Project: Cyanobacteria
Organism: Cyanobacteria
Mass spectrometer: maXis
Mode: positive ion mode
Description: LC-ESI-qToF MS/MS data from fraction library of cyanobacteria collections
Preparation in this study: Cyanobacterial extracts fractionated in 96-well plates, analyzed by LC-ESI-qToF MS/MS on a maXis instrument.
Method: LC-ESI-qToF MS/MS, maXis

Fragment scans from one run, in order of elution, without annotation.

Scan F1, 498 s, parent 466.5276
mass/charge  intensity
226.9537     6
242.2786     6
245.1628     5
253.2148     6
307.8589     5
315.3843     8
318.2750     5
329.2182     5
374.2513     6
423.2231     6
444.7426     6
463.2764     13
463.8304     8
466.5339     100

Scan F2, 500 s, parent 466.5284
mass/charge  intensity
237.2256     4
238.1799     5
306.8610     4
313.2108     4
339.2898     4
342.9619     4
379.2888     4
392.8817     4
396.1984     4
416.7246     4
447.3234     4
463.2657     5
464.7911     5
466.5332     100

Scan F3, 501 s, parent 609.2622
mass/charge  intensity
476.2220     11
501.2385     7
515.2460     7
521.2625     7
522.2449     7
531.2335     10
532.2469     7
549.2456     10
550.2556     14
551.2559     11
560.2365     10
591.2571     9
607.2566     63
609.2659     100

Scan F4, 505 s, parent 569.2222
mass/charge  intensity
135.0819     8
219.1037     7
226.9517     11
233.1358     7
267.1136     7
294.9509     14
341.2686     8
375.2377     8
435.1705     7
479.9431     8
494.5690     6
554.3375     9
566.3461     9
569.2279     100

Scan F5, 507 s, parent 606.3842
mass/charge  intensity
249.1744     23
289.2300     26
302.1416     23
324.9389     23
389.1709     22
549.2401     33
550.2441     43
559.2245     35
560.2556     25
591.2609     100
592.2625     27
603.3946     33
603.4441     23
604.4114     33

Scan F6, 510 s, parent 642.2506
mass/charge  intensity
226.9456     67
228.9980     69
244.0066     64
294.8563     67
303.2193     69
353.0206     86
369.1648     66
388.0224     77
436.8969     78
593.3474     66
606.8962     99
616.8112     67
639.4005     100
640.4315     72

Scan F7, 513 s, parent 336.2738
mass/charge  intensity
84.9288      60
97.0455      73
178.1290     100
196.1451     55
224.1592     63
224.8809     55
261.1075     57
262.1087     60
268.2600     52
276.1635     55
281.2158     91
292.9055     74
318.3250     55
318.8827     73

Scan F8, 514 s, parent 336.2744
mass/charge  intensity
110.0616     5
126.1241     5
131.0023     14
178.1278     11
187.1352     15
196.1425     11
205.1519     6
224.1565     5
252.8761     5
281.2147     15
299.2214     7
324.6840     6
334.1551     6
336.2778     100

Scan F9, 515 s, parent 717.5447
mass/charge  intensity
151.9431     7
281.2129     8
299.2287     13
355.2527     54
356.2525     11
373.2647     21
391.2739     7
399.2059     10
401.2578     100
402.2584     33
405.2704     7
419.2628     9
671.5378     7
717.5482     14

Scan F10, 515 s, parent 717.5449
mass/charge  intensity
281.2153     8
355.2541     47
356.2587     10
359.2470     10
373.2607     13
374.2654     14
375.2227     10
399.2075     11
401.2574     100
402.2610     17
403.2610     15
419.2650     8
512.2374     7
717.5496     17

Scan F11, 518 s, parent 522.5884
mass/charge  intensity
79.0141      8
171.0664     7
270.3210     12
277.1469     11
340.2808     8
434.9677     8
457.3942     9
485.2779     9
488.3342     9
495.8395     8
517.3763     8
518.1733     8
519.3292     8
522.5954     100

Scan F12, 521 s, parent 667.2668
mass/charge  intensity
340.2925     24
351.2805     33
437.2175     22
451.2909     25
498.9213     24
517.2103     26
518.2172     32
535.2678     26
563.2647     100
581.2585     22
590.2519     32
621.2694     26
647.7974     24
649.2705     96

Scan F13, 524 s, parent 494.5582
mass/charge  intensity
158.9711     83
177.1114     75
183.0726     72
188.1074     70
220.9330     81
230.9868     81
232.1256     70
241.2713     81
247.2057     70
270.3186     72
271.3138     70
437.2543     78
453.8009     100
477.3493     72

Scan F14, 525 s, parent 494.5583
mass/charge  intensity
220.9321     42
240.2735     46
261.1303     46
270.3211     54
288.9207     100
295.0950     48
313.3030     41
315.2718     45
333.2140     44
435.2087     54
449.2534     41
452.3770     40
475.4158     45
477.3967     48

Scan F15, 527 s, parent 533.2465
mass/charge  intensity
379.2151     7
448.2245     9
459.2519     6
461.2151     7
471.2522     11
485.2079     9
500.2229     15
501.2267     13
505.2539     22
515.2404     76
516.2441     40
517.2460     12
518.2583     12
533.2532     100

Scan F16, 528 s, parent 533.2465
mass/charge  intensity
442.2099     7
471.1737     6
471.2534     9
476.2121     9
485.1965     8
487.2484     10
489.2632     7
500.2171     26
501.2207     13
505.2567     19
506.2625     9
515.2438     100
516.2469     31
517.2576     9

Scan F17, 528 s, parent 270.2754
mass/charge  intensity
149.0986     7
163.1581     6
173.1368     8
215.1893     10
230.1433     6
241.1256     9
245.2285     9
246.8675     7
259.2938     6
268.1590     6
270.2779     100

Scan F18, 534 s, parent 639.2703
mass/charge  intensity
226.9512     42
288.9264     62
430.9141     45
437.1857     63
476.2253     39
477.2385     50
479.2185     53
561.2432     48
562.2520     89
563.2547     41
580.2691     100
581.2762     67
621.2555     43
622.2756     67

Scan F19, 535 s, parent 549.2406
mass/charge  intensity
291.2055     7
421.2343     6
448.2346     10
461.1990     16
476.2220     25
478.2170     7
488.2369     7
489.2256     10
503.2368     13
521.2556     15
522.2659     9
534.2339     6
547.3616     6
549.2479     100

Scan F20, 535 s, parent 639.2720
mass/charge  intensity
226.9468     15
288.1689     10
362.9276     10
451.1975     11
465.2361     18
497.2198     11
545.2441     10
548.2318     11
560.2640     17
562.2520     15
566.2527     14
580.2682     32
581.2734     27
639.2781     100

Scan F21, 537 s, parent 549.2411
mass/charge  intensity
448.1843     27
461.1921     36
462.1958     37
463.2088     24
476.2173     100
477.2198     67
477.2672     32
478.2236     37
488.2196     22
493.2585     28
503.2461     53
504.2504     23
505.2403     23
521.2574     63

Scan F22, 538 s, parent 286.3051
mass/charge  intensity
100.0705     10
116.1144     9
135.1192     9
149.0964     11
192.8758     9
206.1970     8
219.0783     9
220.9351     8
244.9079     10
245.1477     12
249.2469     9
268.3027     10
279.6975     10
284.2943     100

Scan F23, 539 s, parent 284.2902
mass/charge  intensity
91.8623      6
114.1370     5
131.0007     6
149.1328     6
155.1444     5
205.0582     5
213.8894     5
226.9092     6
244.8798     5
247.2462     6
253.1456     6
266.2560     5
282.2783     5
284.2936     100

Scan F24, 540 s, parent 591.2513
mass/charge  intensity
191.1741     7
203.1900     7
252.8797     7
263.1242     7
306.2831     7
464.1872     7
477.2151     10
486.2300     8
505.2169     7
521.1862     8
531.2349     24
532.2391     10
587.5574     7
591.2586     100

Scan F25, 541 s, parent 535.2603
mass/charge  intensity
249.1940     19
436.2612     30
437.4464     19
447.2218     20
461.2328     20
462.2112     18
463.2912     22
506.2444     33
507.2767     60
508.2585     39
515.2379     37
516.2532     35
517.2625     24
533.2560     100

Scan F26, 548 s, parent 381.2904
mass/charge  intensity
99.0538      40
109.1027     100
132.9993     59
184.0244     45
295.8376     38
296.1492     45
310.8878     44
326.7825     59
338.3346     41
350.2474     40
366.3705     64
378.3641     43
379.2210     39
379.7397     37

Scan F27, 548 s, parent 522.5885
mass/charge  intensity
164.9095     6
179.1808     6
194.0857     7
201.0822     5
211.1998     6
270.2690     5
271.3137     6
296.3445     5
367.1443     6
385.1717     6
386.9759     6
455.3242     5
483.8897     7
522.5960     100

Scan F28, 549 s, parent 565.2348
mass/charge  intensity
226.9512     74
347.2466     53
362.9282     58
395.2079     48
420.2357     55
430.9154     44
452.2225     48
453.2405     41
477.2557     36
492.2107     40
493.2607     38
503.2460     100
538.2508     36
563.3989     93

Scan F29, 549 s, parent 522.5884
mass/charge  intensity
222.9189     7
223.0526     5
230.0381     5
237.0731     5
271.3139     6
349.2241     6
423.3436     5
456.9312     6
465.4022     6
480.2020     7
484.2710     5
485.2087     5
506.2560     8
522.5947     100

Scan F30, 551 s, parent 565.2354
mass/charge  intensity
226.9498     5
362.9223     6
395.2115     5
420.2282     5
421.2348     7
452.2177     6
503.2422     9
504.2433     5
521.2560     8
522.2614     3
537.2512     5
538.2511     5
563.3954     5
565.2430     100

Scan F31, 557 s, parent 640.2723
mass/charge  intensity
347.3673     47
451.2103     41
465.2239     60
487.2059     53
490.2022     42
501.2134     56
503.2421     48
504.2370     40
508.2846     65
535.2720     100
536.2662     58
551.2811     53
552.2718     99
580.2666     42

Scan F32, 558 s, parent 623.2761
mass/charge  intensity
261.1050     17
419.1918     12
475.2040     11
476.2194     10
535.2674     9
536.2896     12
545.2526     15
546.2589     20
564.2737     19
573.2529     10
574.2595     11
577.2811     11
605.2725     14
623.2841     100

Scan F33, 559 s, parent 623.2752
mass/charge  intensity
226.9476     26
362.9357     27
477.2581     27
515.2518     25
535.2664     63
536.2784     58
545.2527     100
546.2609     45
563.2652     28
564.2751     26
573.2471     37
605.2783     32
606.2858     25
621.3749     29

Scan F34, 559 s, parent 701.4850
mass/charge  intensity
158.9617     100
210.9686     34
220.9353     34
281.0041     33
283.1333     36
337.1023     58
357.2436     37
430.9125     60
475.1344     39
483.8723     36
494.2772     32
566.8832     44
685.5007     33
686.4807     32

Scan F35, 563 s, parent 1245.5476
mass/charge  intensity
605.2758     15
606.2834     11
607.2797     4
623.2875     100
624.2881     59
625.2897     14
645.2708     3

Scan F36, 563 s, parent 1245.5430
mass/charge  intensity
605.2769     14
606.2764     8
623.2876     100
624.2892     38
625.2929     9
626.2945     3

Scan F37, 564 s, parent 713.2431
mass/charge  intensity
561.2168     9
585.2397     24
586.2475     11
601.2730     9
607.2274     45
608.2394     15
609.2337     16
613.2426     14
628.2579     11
645.2668     100
646.2720     59
647.2682     14
667.2520     19
668.2658     17

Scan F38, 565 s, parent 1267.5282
mass/charge  intensity
613.2492     4
623.2869     3
643.2670     4
645.2687     100
646.2733     42
647.2729     7
648.2761     4

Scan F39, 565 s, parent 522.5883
mass/charge  intensity
102.0938     6
184.8871     5
239.2234     6
270.3133     6
284.8073     5
291.1534     7
388.8857     5
424.7032     5
426.2592     6
479.2001     5
509.5355     6
519.2357     8
520.5741     7
522.5948     100

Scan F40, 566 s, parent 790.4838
mass/charge  intensity
193.0837     52
259.0576     57
339.8562     59
378.2525     74
379.2579     48
436.2255     55
507.8836     54
537.2716     52
550.1821     61
565.2978     54
593.3946     100
594.3945     53
623.2895     77
788.0328     47

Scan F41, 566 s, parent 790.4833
mass/charge  intensity
246.9489     8
279.1916     6
291.1490     6
309.1353     8
378.2600     9
435.2344     8
447.9472     6
593.3845     11
594.3956     7
629.2037     6
698.2361     7
787.4379     8
788.6033     6
790.4938     100

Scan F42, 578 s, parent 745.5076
mass/charge  intensity
226.9580     62
270.1745     62
362.9163     63
382.2070     62
430.9066     62
457.0891     66
470.8542     68
510.8974     100
551.8638     82
575.0827     83
608.8790     82
681.7704     85
708.9973     63
742.5300     68

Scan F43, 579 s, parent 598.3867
mass/charge  intensity
133.0248     64
233.1186     66
294.9420     59
362.9218     92
464.8619     56
528.1899     59
531.8876     60
534.3369     70
560.8301     61
595.2886     57
595.3651     100
595.9156     99
596.3906     98
596.5898     64

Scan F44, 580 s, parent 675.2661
mass/charge  intensity
226.9521     47
261.1091     33
337.0303     38
501.2261     51
529.2543     54
565.2800     66
574.2521     36
584.2436     77
585.2441     43
587.2607     78
588.2694     100
625.2346     40
643.2542     50
647.2953     42

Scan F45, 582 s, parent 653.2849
mass/charge  intensity
479.2449     29
480.2457     17
507.2743     19
508.2789     15
551.2618     38
552.2668     30
561.2510     28
562.2549     15
565.2841     38
566.2899     100
567.2898     28
593.2726     16
594.2795     12
621.2675     14

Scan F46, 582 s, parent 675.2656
mass/charge  intensity
158.9652     23
555.2422     26
565.2843     34
567.2886     23
573.2424     42
583.2350     19
584.2492     43
585.2269     24
587.2635     100
588.2662     81
589.2723     40
616.2651     18
643.2531     22
673.4603     38

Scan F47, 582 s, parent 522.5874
mass/charge  intensity
166.0855     45
184.8896     89
192.9405     39
197.9571     40
242.2906     42
270.2867     41
270.3121     69
385.9840     40
388.8605     43
389.8647     44
435.7494     39
452.0876     42
487.5503     45
520.5795     100

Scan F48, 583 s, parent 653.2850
mass/charge  intensity
226.9514     17
479.2428     62
480.2488     37
507.2788     23
537.2505     17
551.2667     34
552.2745     26
561.2513     24
562.2611     15
565.2786     100
566.2866     95
567.2933     64
593.2740     22
594.2720     23

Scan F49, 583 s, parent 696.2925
mass/charge  intensity
144.0921     67
216.9193     59
226.9529     100
252.8761     76
353.0139     96
362.9474     71
374.8274     86
413.2606     62
423.0759     83
425.8898     62
589.2204     63
603.2747     83
659.2842     100
693.4962     83

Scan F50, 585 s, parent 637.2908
mass/charge  intensity
459.2161     10
485.2303     11
503.2432     12
515.2443     11
531.2408     10
545.2534     19
546.2552     13
559.2691     100
560.2724     43
587.2624     32
588.2667     15
619.2897     69
620.2962     24
634.3834     10

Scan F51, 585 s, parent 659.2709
mass/charge  intensity
169.0425     20
185.8950     25
252.8692     33
486.1959     20
540.2106     26
562.1597     24
584.2620     30
599.2597     96
600.2696     42
609.2327     26
627.2508     32
641.2804     60
656.3626     72
657.3671     100

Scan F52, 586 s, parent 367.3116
mass/charge  intensity
107.0883     20
140.1535     21
152.9932     19
178.1675     19
216.9161     18
252.8772     31
265.8737     18
269.1452     17
320.8642     17
321.1163     18
324.3294     18
350.2891     19
365.1346     100
365.2636     17

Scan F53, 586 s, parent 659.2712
mass/charge  intensity
253.8847     36
315.0925     32
428.4727     37
537.2180     57
538.2328     41
539.2017     39
595.3907     33
599.2626     100
600.2505     37
610.2536     35
627.2445     34
641.2734     41
656.3596     42
657.3680     69

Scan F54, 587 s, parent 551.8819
mass/charge  intensity
73.0049      60
177.1118     63
208.1455     76
214.1549     63
231.2021     68
243.1736     60
403.2992     80
414.8639     83
481.2628     100
486.3016     57
495.5709     60
542.3952     57
543.3738     61
548.5402     59

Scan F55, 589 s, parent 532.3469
mass/charge  intensity
158.9655     63
166.0872     100
276.1408     67
304.6901     68
352.8183     64
352.8706     64
395.2293     71
478.5326     63
499.2583     63
500.7669     70
526.2922     70
529.3872     63
529.4097     75
529.4519     63

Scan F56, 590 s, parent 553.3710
mass/charge  intensity
133.0891     29
212.0862     25
220.0727     23
284.9115     24
301.2198     34
330.2534     27
371.2267     25
542.8773     51
543.3782     26
543.8859     30
550.2988     25
550.6293     99
550.9013     25
551.3538     100

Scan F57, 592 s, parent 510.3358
mass/charge  intensity
151.1477     10
225.0432     11
226.9520     17
236.1644     9
261.1088     11
270.3254     9
352.8307     9
419.2172     9
453.1919     11
482.3207     9
499.3764     12
507.3818     9
508.5783     100
510.3411     88

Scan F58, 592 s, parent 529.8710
mass/charge  intensity
113.0640     72
177.0987     71
226.9561     79
244.8558     58
298.3221     59
306.9290     61
329.2442     100
376.8801     58
383.3017     66
499.1799     79
521.3881     86
526.3442     61
527.2964     91
528.3678     99

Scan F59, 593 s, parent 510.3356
mass/charge  intensity
96.1032      8
234.1684     9
242.2870     9
270.2730     8
276.1582     7
294.9286     8
308.9127     7
462.7835     9
500.5905     9
507.3228     17
507.8751     9
508.2891     8
508.5798     100
510.3425     77

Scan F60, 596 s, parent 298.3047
mass/charge  intensity
123.0437     18
141.1189     18
148.9268     18
184.8873     100
227.9575     17
234.9944     17
253.1338     21
254.8974     23
257.2798     22
258.9104     17
279.2260     19
281.1716     18
284.1764     19
290.1526     18
